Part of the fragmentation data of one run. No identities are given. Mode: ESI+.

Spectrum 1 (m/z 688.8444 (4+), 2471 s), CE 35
457.147; 7% / 607.173; 6% / 626.274; 15% / 626.919; 7% / 653.785; 21% / 654.629; 7% / 659.239; 10% / 675.594; 14% / 676.366; 5% / 722.579; 21% / 723.297; 18% / 766.384; 39% / 767.085; 21% / 809.427; 63% / 810.331; 15% / 832.966; 16% / 833.594; 23% / 845.995; 6% / 871.383; 100% / 872.032; 100% / 873.208; 10% / 874.076; 5% / 877.375; 6% / 1938.020; 6% / 1967.251; 14% / 1972.149; 35% / 1978.279; 13% / 1994.437; 19%

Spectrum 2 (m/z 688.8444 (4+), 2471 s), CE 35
516.802; 4% / 607.324; 4% / 626.235; 8% / 627.015; 7% / 649.603; 5% / 653.989; 24% / 654.697; 4% / 659.212; 5% / 675.493; 17% / 722.927; 38% / 723.838; 4% / 730.196; 5% / 766.593; 71% / 767.728; 11% / 774.854; 3% / 809.559; 60% / 810.653; 21% / 832.946; 10% / 833.566; 20% / 865.675; 11% / 871.399; 100% / 872.119; 88% / 873.063; 6% / 938.944; 5% / 1963.667; 6% / 1991.391; 4% / 1995.244; 34%

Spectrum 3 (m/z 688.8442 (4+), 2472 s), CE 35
457.148; 8% / 517.080; 6% / 540.684; 6% / 588.080; 6% / 607.415; 8% / 625.805; 8% / 626.609; 10% / 653.923; 30% / 659.191; 9% / 675.442; 23% / 722.639; 31% / 723.287; 20% / 766.567; 75% / 809.462; 68% / 810.199; 19% / 819.558; 13% / 833.206; 46% / 834.128; 5% / 865.567; 6% / 871.306; 98% / 871.985; 100% / 873.773; 7% / 1868.117; 5% / 1908.168; 10% / 1936.500; 8% / 1939.359; 6% / 1966.993; 5% / 1979.297; 6%

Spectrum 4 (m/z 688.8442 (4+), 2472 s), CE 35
457.087; 3% / 540.705; 3% / 626.455; 8% / 654.002; 17% / 659.270; 5% / 675.403; 9% / 722.886; 29% / 766.305; 27% / 767.008; 19% / 809.507; 33% / 810.497; 11% / 819.703; 4% / 833.056; 17% / 833.816; 6% / 871.201; 31% / 871.907; 100% / 1967.292; 3%

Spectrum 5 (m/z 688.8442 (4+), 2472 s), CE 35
457.079; 3% / 540.783; 3% / 626.428; 11% / 653.859; 12% / 654.523; 5% / 659.305; 3% / 675.516; 11% / 722.700; 15% / 723.338; 14% / 766.357; 26% / 767.118; 19% / 809.518; 44% / 810.301; 13% / 833.308; 19% / 834.191; 4% / 865.454; 4% / 871.609; 100% / 872.509; 22% / 874.814; 3% / 1955.755; 19% / 1957.572; 7%

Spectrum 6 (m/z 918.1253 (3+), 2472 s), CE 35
457.162; 17% / 588.134; 14% / 659.208; 24% / 730.222; 17% / 774.762; 41% / 810.277; 23% / 845.578; 9% / 846.385; 13% / 880.725; 7% / 895.807; 9% / 938.915; 58% / 939.812; 11% / 997.383; 9% / 1012.398; 100% / 1013.323; 15% / 1040.627; 8% / 1047.874; 62% / 1048.737; 17% / 1083.410; 60% / 1084.197; 13% / 1148.581; 19% / 1149.314; 54% / 1213.578; 20% / 1889.492; 7% / 1931.926; 17% / 1936.724; 13% / 1958.996; 99% / 1965.911; 19%

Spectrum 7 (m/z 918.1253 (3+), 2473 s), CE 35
457.055; 10% / 588.175; 28% / 589.088; 15% / 659.237; 24% / 730.239; 27% / 774.693; 38% / 810.101; 21% / 832.943; 18% / 845.851; 22% / 846.833; 14% / 871.351; 18% / 900.910; 11% / 938.875; 99% / 939.738; 19% / 1012.420; 95% / 1013.427; 17% / 1040.277; 11% / 1047.936; 100% / 1048.638; 25% / 1049.267; 16% / 1083.403; 87% / 1084.334; 36% / 1148.880; 57% / 1149.759; 31% / 1213.553; 34% / 1214.461; 13% / 1940.335; 40% / 1985.951; 20%

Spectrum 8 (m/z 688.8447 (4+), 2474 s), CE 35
626.413; 8% / 653.970; 8% / 675.685; 6% / 722.830; 18% / 723.841; 3% / 766.695; 30% / 809.519; 25% / 810.373; 11% / 833.299; 20% / 865.470; 4% / 871.813; 100% / 1872.003; 14% / 1950.515; 4% / 1999.942; 17%

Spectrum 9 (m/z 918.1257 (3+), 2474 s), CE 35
457.169; 10% / 588.127; 23% / 589.065; 10% / 659.150; 28% / 730.227; 22% / 774.842; 37% / 810.708; 13% / 833.005; 13% / 845.794; 29% / 871.550; 16% / 938.883; 100% / 939.690; 13% / 1012.399; 87% / 1013.308; 18% / 1029.427; 10% / 1047.925; 100% / 1048.796; 20% / 1083.464; 69% / 1084.404; 10% / 1148.574; 15% / 1149.394; 54% / 1213.619; 38% / 1306.369; 12% / 1926.147; 16% / 1965.076; 16% / 1977.078; 21% / 1982.200; 13% / 1985.165; 36%

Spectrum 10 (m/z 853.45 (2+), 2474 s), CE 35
378.298; 22% / 465.397; 12% / 494.362; 16% / 495.350; 16% / 623.169; 7% / 642.346; 7% / 738.362; 44% / 739.421; 20% / 744.247; 9% / 753.168; 100% / 754.037; 8% / 762.545; 25% / 767.509; 29% / 809.316; 8% / 831.931; 7% / 834.676; 15% / 835.434; 7% / 837.349; 12% / 938.300; 14% / 961.995; 6% / 967.595; 39% / 968.550; 14% / 1082.628; 19% / 1083.500; 8% / 1240.599; 21% / 1241.707; 13% / 1327.630; 30% / 1328.698; 24%

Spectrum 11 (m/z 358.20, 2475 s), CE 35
115.915; 60% / 225.016; 45% / 229.171; 41% / 242.928; 87% / 283.066; 14% / 340.191; 100% / 348.786; 3%

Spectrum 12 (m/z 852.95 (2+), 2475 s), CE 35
378.309; 14% / 465.432; 7% / 467.473; 9% / 494.353; 24% / 495.336; 28% / 623.352; 8% / 642.442; 17% / 694.820; 9% / 721.441; 8% / 738.344; 33% / 739.609; 22% / 744.124; 9% / 752.987; 100% / 762.491; 19% / 767.454; 14% / 834.475; 20% / 837.447; 10% / 868.678; 9% / 938.431; 9% / 949.752; 7% / 967.499; 57% / 971.377; 9% / 975.757; 7% / 1033.156; 10% / 1082.678; 19% / 1169.708; 6% / 1240.687; 24% / 1327.682; 61%

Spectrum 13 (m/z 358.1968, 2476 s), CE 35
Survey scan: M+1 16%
115.900; 80% / 224.900; 51% / 229.107; 67% / 242.998; 100% / 283.049; 15% / 314.977; 3% / 340.253; 94%

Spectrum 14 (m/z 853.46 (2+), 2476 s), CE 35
378.221; 15% / 465.273; 11% / 466.353; 5% / 494.432; 8% / 495.397; 6% / 738.271; 46% / 739.408; 19% / 744.613; 8% / 753.184; 100% / 754.135; 11% / 762.409; 9% / 767.495; 23% / 768.505; 9% / 828.760; 6% / 834.499; 7% / 835.345; 7% / 837.304; 15% / 838.283; 5% / 938.382; 13% / 941.471; 8% / 951.114; 8% / 967.571; 63% / 968.614; 21% / 1082.653; 14% / 1240.535; 30% / 1241.658; 10% / 1327.675; 58% / 1328.682; 22%

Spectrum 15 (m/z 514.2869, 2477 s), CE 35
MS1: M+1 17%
286.242; 4% / 371.177; 9% / 399.162; 100%

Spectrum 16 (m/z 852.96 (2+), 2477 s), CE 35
557.388; 22% / 670.963; 22% / 673.179; 12% / 718.278; 11% / 738.380; 62% / 739.557; 18% / 753.162; 100% / 762.592; 17% / 767.539; 36% / 782.154; 13% / 834.743; 39% / 906.978; 31% / 938.605; 22% / 948.120; 16% / 949.820; 20% / 955.569; 27% / 967.639; 78% / 970.312; 47% / 975.925; 33% / 1066.561; 22% / 1083.995; 13% / 1114.234; 18% / 1127.430; 17% / 1169.631; 16% / 1172.168; 13% / 1240.657; 26% / 1327.696; 29% / 1328.768; 17%

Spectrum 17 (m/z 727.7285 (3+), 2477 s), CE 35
497.939; 16% / 500.412; 7% / 541.676; 9% / 582.837; 20% / 583.490; 6% / 591.798; 7% / 594.461; 8% / 663.613; 7% / 671.149; 6% / 677.128; 11% / 688.949; 39% / 716.018; 100% / 769.606; 7% / 782.867; 8% / 808.236; 6% / 825.969; 12% / 826.679; 7% / 881.547; 9% / 911.201; 31% / 968.715; 51% / 994.600; 6% / 999.586; 24% / 1000.630; 6% / 1032.672; 39% / 1033.593; 5% / 1100.560; 6% / 1187.607; 7% / 1905.785; 13%

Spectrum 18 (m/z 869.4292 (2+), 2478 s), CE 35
692.382; 6% / 694.031; 9% / 701.135; 7% / 710.190; 11% / 733.356; 19% / 737.028; 7% / 741.511; 34% / 750.373; 100% / 751.069; 30% / 759.428; 47% / 763.547; 8% / 807.908; 12% / 815.415; 10% / 816.968; 41% / 832.036; 6% / 851.765; 17% / 917.316; 7% / 930.933; 15% / 939.427; 14% / 950.414; 10% / 952.600; 18% / 970.854; 9% / 987.707; 33% / 1026.790; 7% / 1090.284; 8% / 1209.645; 6% / 1317.569; 10% / 1418.689; 22%

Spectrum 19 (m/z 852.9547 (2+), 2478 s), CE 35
339.601; 57% / 494.520; 23% / 495.195; 36% / 592.739; 17% / 685.801; 38% / 687.629; 13% / 738.463; 17% / 753.156; 100% / 762.543; 34% / 767.311; 18% / 789.286; 13% / 834.681; 27% / 835.690; 12% / 837.793; 18% / 962.212; 13% / 967.500; 54% / 1015.738; 27% / 1022.256; 14% / 1044.527; 72% / 1090.632; 26% / 1148.926; 15% / 1219.919; 25% / 1240.766; 75% / 1294.969; 15% / 1309.550; 39% / 1327.775; 49% / 1349.468; 18% / 1407.745; 25%

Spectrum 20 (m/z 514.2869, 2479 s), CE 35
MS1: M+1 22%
371.195; 8% / 399.111; 100%

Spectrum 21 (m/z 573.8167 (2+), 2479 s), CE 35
332.230; 4% / 381.854; 4% / 382.903; 3% / 428.822; 3% / 437.987; 89% / 451.040; 5% / 463.404; 8% / 508.561; 14% / 517.582; 100% / 525.674; 3% / 542.925; 9% / 543.546; 5% / 544.159; 3% / 552.173; 6% / 556.292; 4% / 564.947; 27% / 565.570; 19% / 639.500; 3% / 662.379; 5% / 667.441; 26% / 668.441; 9% / 684.516; 4% / 732.322; 3% / 795.675; 3% / 911.513; 12%

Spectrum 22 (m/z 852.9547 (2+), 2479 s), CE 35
378.116; 21% / 465.276; 10% / 495.389; 19% / 642.417; 12% / 655.734; 11% / 738.289; 74% / 739.386; 32% / 744.278; 18% / 752.906; 66% / 753.630; 87% / 762.681; 31% / 767.490; 23% / 768.542; 13% / 827.331; 14% / 834.624; 11% / 877.264; 18% / 944.464; 17% / 950.810; 42% / 967.644; 100% / 968.707; 25% / 974.721; 11% / 995.066; 27% / 1082.629; 34% / 1124.611; 12% / 1240.619; 29% / 1241.798; 33% / 1327.747; 85% / 1328.674; 27%

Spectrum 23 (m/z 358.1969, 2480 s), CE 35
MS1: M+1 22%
115.933; 87% / 225.016; 48% / 229.157; 46% / 242.890; 100% / 282.975; 18% / 339.098; 8% / 340.301; 100%

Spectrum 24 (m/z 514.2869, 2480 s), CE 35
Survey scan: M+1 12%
371.197; 10% / 399.195; 100%

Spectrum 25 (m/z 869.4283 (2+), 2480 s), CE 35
650.486; 6% / 694.009; 8% / 700.945; 18% / 710.021; 16% / 728.060; 7% / 732.484; 9% / 733.331; 12% / 741.599; 34% / 750.401; 100% / 751.112; 27% / 759.510; 63% / 777.565; 7% / 808.000; 12% / 816.935; 77% / 819.624; 8% / 830.836; 7% / 832.631; 7% / 851.409; 10% / 852.490; 9% / 853.212; 6% / 900.257; 7% / 909.507; 10% / 949.973; 8% / 951.604; 7% / 987.428; 32% / 1181.949; 7% / 1244.749; 8% / 1418.557; 17%

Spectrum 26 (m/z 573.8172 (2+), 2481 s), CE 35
381.451; 6% / 428.705; 5% / 437.887; 54% / 438.511; 18% / 451.164; 4% / 463.241; 7% / 465.159; 5% / 473.659; 4% / 485.897; 3% / 486.736; 4% / 508.566; 24% / 517.532; 100% / 534.317; 4% / 543.209; 12% / 546.588; 4% / 552.143; 8% / 553.269; 4% / 564.953; 26% / 565.559; 12% / 667.442; 26% / 668.548; 6% / 684.417; 6% / 718.537; 4% / 758.924; 3% / 785.972; 4% / 911.534; 9% / 912.504; 4% / 998.506; 4%

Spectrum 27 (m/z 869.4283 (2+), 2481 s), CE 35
691.815; 6% / 700.843; 12% / 701.523; 8% / 710.098; 19% / 732.803; 6% / 733.475; 7% / 736.389; 6% / 741.478; 17% / 742.114; 12% / 749.776; 8% / 750.810; 100% / 752.399; 5% / 759.614; 52% / 767.652; 5% / 808.071; 7% / 817.095; 65% / 825.842; 7% / 851.634; 7% / 901.909; 4% / 915.316; 5% / 960.201; 7% / 987.543; 24% / 988.604; 12% / 1317.644; 23% / 1371.573; 4% / 1418.798; 17% / 1419.767; 4% / 1517.877; 5%

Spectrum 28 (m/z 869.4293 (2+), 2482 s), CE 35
701.100; 22% / 710.165; 19% / 733.146; 16% / 737.081; 7% / 741.497; 22% / 742.273; 12% / 745.628; 11% / 750.472; 100% / 751.181; 93% / 752.371; 7% / 753.988; 10% / 759.593; 61% / 808.077; 26% / 817.099; 97% / 828.815; 8% / 851.366; 11% / 852.164; 13% / 859.296; 10% / 961.542; 8% / 969.439; 7% / 981.754; 6% / 987.558; 22% / 988.558; 16% / 1128.846; 6% / 1317.678; 16% / 1318.739; 10% / 1418.636; 22% / 1419.725; 11%

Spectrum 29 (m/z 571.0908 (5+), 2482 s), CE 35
522.494; 7% / 542.091; 18% / 599.577; 3% / 648.497; 4% / 653.055; 100% / 677.340; 5% / 799.731; 4% / 1971.984; 11%

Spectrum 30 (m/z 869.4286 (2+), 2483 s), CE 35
650.115; 13% / 678.288; 9% / 701.101; 10% / 709.912; 18% / 715.141; 9% / 732.477; 14% / 733.463; 12% / 741.392; 28% / 750.496; 100% / 751.346; 8% / 759.354; 34% / 777.459; 10% / 796.117; 9% / 808.055; 27% / 816.922; 40% / 837.034; 9% / 851.521; 25% / 856.513; 10% / 958.786; 16% / 961.698; 10% / 967.160; 8% / 987.450; 31% / 998.131; 8% / 1011.840; 9% / 1042.767; 11% / 1163.687; 8% / 1317.515; 18% / 1418.609; 15%

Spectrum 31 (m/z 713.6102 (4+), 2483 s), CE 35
599.729; 10% / 652.938; 18% / 677.259; 38% / 680.549; 5% / 681.278; 3% / 784.416; 3% / 795.528; 4% / 799.286; 5% / 800.070; 5% / 821.827; 6% / 825.797; 13% / 826.912; 5% / 834.403; 3% / 838.135; 3% / 864.243; 8% / 870.052; 100% / 870.671; 86% / 871.391; 6% / 962.887; 4% / 1919.755; 17% / 1925.698; 3% / 1977.840; 68% / 1996.829; 43%

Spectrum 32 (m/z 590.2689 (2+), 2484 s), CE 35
181.958; 10% / 297.189; 13% / 457.198; 29% / 520.495; 10% / 556.395; 39% / 557.176; 15% / 561.800; 80% / 566.186; 15% / 568.630; 8% / 572.219; 8% / 577.591; 11% / 580.691; 11% / 613.472; 9% / 624.303; 33% / 644.880; 15% / 645.589; 8% / 670.250; 8% / 672.412; 15% / 678.151; 18% / 715.940; 17% / 716.599; 21% / 723.307; 28% / 747.042; 10% / 748.802; 20% / 784.426; 12% / 819.077; 53% / 883.406; 55% / 998.464; 100%

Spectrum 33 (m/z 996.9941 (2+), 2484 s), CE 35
816.997; 7% / 851.653; 5% / 860.496; 6% / 873.279; 6% / 878.246; 14% / 881.109; 11% / 886.946; 21% / 887.634; 12% / 896.151; 21% / 907.825; 6% / 917.153; 7% / 921.380; 21% / 922.091; 26% / 925.356; 8% / 930.481; 72% / 931.104; 48% / 939.720; 100% / 979.259; 14% / 1242.553; 8% / 1317.503; 6% / 1517.746; 21% / 1518.726; 11% / 1871.985; 30% / 1880.929; 28% / 1947.670; 18% / 1982.816; 8% / 1983.572; 24% / 1992.248; 15%

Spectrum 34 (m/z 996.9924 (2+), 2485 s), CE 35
733.511; 9% / 771.530; 7% / 786.046; 11% / 839.509; 7% / 860.503; 9% / 878.087; 10% / 880.907; 12% / 886.967; 37% / 896.010; 21% / 916.654; 7% / 917.543; 9% / 921.427; 35% / 930.539; 76% / 939.591; 100% / 961.282; 7% / 979.013; 8% / 1089.005; 9% / 1242.648; 18% / 1317.638; 9% / 1517.778; 30% / 1632.835; 7% / 1882.863; 65% / 1923.826; 15% / 1949.403; 9% / 1966.982; 7% / 1983.457; 26% / 1989.766; 41% / 1994.280; 38%

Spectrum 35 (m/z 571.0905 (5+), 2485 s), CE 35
522.611; 8% / 542.065; 18% / 653.030; 100% / 677.192; 4% / 799.534; 3%

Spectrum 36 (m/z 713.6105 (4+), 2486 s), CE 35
599.693; 6% / 652.933; 11% / 677.256; 18% / 799.603; 4% / 825.945; 8% / 870.289; 100% / 1676.047; 3% / 1884.755; 16% / 1919.184; 9% / 1988.168; 7% / 1998.652; 8%

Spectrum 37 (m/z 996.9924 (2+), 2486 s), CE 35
807.447; 4% / 860.746; 4% / 865.531; 5% / 873.433; 4% / 877.890; 8% / 878.628; 14% / 881.512; 4% / 887.258; 22% / 887.950; 7% / 896.299; 23% / 897.131; 7% / 916.546; 4% / 921.743; 30% / 922.609; 10% / 926.027; 8% / 930.804; 100% / 931.609; 22% / 939.824; 69% / 940.501; 27% / 979.607; 5% / 1205.369; 5% / 1517.735; 16% / 1518.748; 16% / 1519.651; 5% / 1931.325; 17% / 1957.157; 11% / 1971.123; 7% / 1989.323; 4%

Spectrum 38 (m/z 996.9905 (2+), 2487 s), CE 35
749.456; 4% / 837.670; 6% / 873.456; 5% / 878.179; 11% / 881.104; 8% / 882.134; 11% / 887.016; 16% / 887.625; 13% / 896.144; 22% / 912.504; 6% / 917.010; 4% / 921.475; 22% / 922.164; 16% / 925.895; 5% / 930.737; 100% / 939.711; 96% / 979.262; 8% / 1242.557; 5% / 1243.744; 4% / 1418.640; 4% / 1517.616; 20% / 1518.834; 15% / 1632.871; 5% / 1888.079; 6% / 1904.580; 6% / 1926.814; 4% / 1980.265; 11% / 1990.933; 16%

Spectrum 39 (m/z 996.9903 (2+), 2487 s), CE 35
733.460; 6% / 798.606; 5% / 860.565; 8% / 872.187; 5% / 878.065; 18% / 886.997; 40% / 896.024; 19% / 912.481; 7% / 916.327; 8% / 917.205; 6% / 921.496; 31% / 925.527; 9% / 930.531; 100% / 939.445; 100% / 940.255; 6% / 949.542; 5% / 966.767; 8% / 976.754; 6% / 1099.751; 7% / 1133.877; 7% / 1242.594; 12% / 1317.471; 5% / 1517.886; 37% / 1632.832; 9% / 1919.193; 41% / 1926.755; 24% / 1972.387; 10% / 1989.617; 6%

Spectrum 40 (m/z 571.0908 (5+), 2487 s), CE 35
522.649; 6% / 542.069; 21% / 599.784; 4% / 619.761; 5% / 648.600; 6% / 653.016; 100% / 677.603; 5% / 799.408; 3% / 1900.788; 3%

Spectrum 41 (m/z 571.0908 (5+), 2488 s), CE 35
450.051; 3% / 522.681; 5% / 541.945; 18% / 599.701; 5% / 619.824; 4% / 648.729; 4% / 652.955; 100% / 766.350; 6% / 799.473; 5% / 1945.849; 4% / 1977.152; 6%

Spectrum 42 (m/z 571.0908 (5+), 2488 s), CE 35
522.635; 7% / 542.195; 20% / 599.330; 4% / 648.630; 4% / 653.095; 100% / 677.307; 4% / 799.752; 3% / 1880.412; 4% / 1887.659; 4%

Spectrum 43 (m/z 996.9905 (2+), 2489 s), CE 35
733.134; 6% / 750.910; 7% / 873.005; 6% / 878.062; 10% / 880.927; 7% / 881.687; 5% / 886.962; 27% / 895.895; 22% / 916.456; 4% / 921.508; 29% / 930.500; 100% / 939.462; 69% / 952.896; 5% / 960.992; 6% / 979.259; 6% / 1224.943; 7% / 1242.567; 8% / 1317.662; 7% / 1517.778; 38% / 1632.831; 7% / 1790.851; 5% / 1840.073; 6% / 1922.838; 13% / 1944.408; 8% / 1950.987; 7% / 1955.334; 44% / 1961.024; 10% / 1979.515; 5%

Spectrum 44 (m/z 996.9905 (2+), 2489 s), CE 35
816.860; 5% / 837.938; 7% / 860.672; 8% / 878.344; 12% / 881.017; 8% / 886.940; 22% / 887.564; 11% / 896.268; 20% / 912.436; 7% / 916.587; 7% / 921.687; 32% / 930.724; 99% / 939.714; 100% / 979.143; 6% / 1113.133; 5% / 1242.592; 7% / 1517.722; 24% / 1518.769; 15% / 1632.816; 8% / 1854.627; 5% / 1895.406; 7% / 1924.060; 9% / 1926.717; 9% / 1933.676; 98% / 1939.606; 6% / 1973.605; 6% / 1985.252; 8% / 1993.673; 25%

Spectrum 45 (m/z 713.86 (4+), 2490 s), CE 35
652.952; 7% / 677.218; 22% / 864.657; 4% / 870.271; 100% / 1987.352; 4%

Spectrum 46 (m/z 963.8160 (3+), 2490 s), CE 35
415.282; 15% / 777.627; 25% / 785.404; 65% / 832.823; 13% / 874.369; 16% / 929.031; 22% / 1029.990; 21% / 1038.047; 22% / 1053.041; 17% / 1096.832; 19% / 1099.157; 20% / 1111.724; 26% / 1120.039; 14% / 1129.860; 22% / 1171.966; 19% / 1229.151; 23% / 1238.096; 51% / 1292.785; 16% / 1294.700; 100% / 1336.532; 26% / 1690.767; 24% / 1845.651; 75% / 1915.250; 73% / 1933.702; 55% / 1944.448; 22% / 1955.567; 93% / 1995.658; 29% / 1997.931; 51%

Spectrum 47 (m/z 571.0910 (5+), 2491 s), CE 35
522.715; 4% / 541.997; 19% / 599.974; 5% / 620.203; 4% / 648.680; 4% / 653.057; 100% / 766.245; 3% / 799.262; 4% / 1947.988; 3% / 1967.116; 4%

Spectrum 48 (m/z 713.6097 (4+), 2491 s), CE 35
599.525; 3% / 652.957; 13% / 677.238; 17% / 825.859; 4% / 837.916; 3% / 864.246; 4% / 864.898; 3% / 870.246; 100% / 1920.609; 6% / 1936.672; 10% / 1982.917; 7% / 1989.018; 4% / 1992.734; 5%

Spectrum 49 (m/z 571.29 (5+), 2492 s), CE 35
522.596; 7% / 542.024; 16% / 599.687; 5% / 648.624; 5% / 653.002; 100% / 654.082; 3% / 1994.119; 4%

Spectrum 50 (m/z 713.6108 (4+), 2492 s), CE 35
653.097; 8% / 677.325; 20% / 825.957; 4% / 870.302; 100% / 1923.517; 3% / 1992.177; 14%

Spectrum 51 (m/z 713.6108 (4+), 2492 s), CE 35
652.911; 9% / 677.150; 18% / 799.720; 4% / 870.200; 100% / 1947.624; 17%

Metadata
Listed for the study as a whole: food metagenome, blank sample
Instrument: LTQ-FT (Thermo Fisher Scientific)
Sample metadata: food: Pork sausage Vienna; organism: food metagenome
Title: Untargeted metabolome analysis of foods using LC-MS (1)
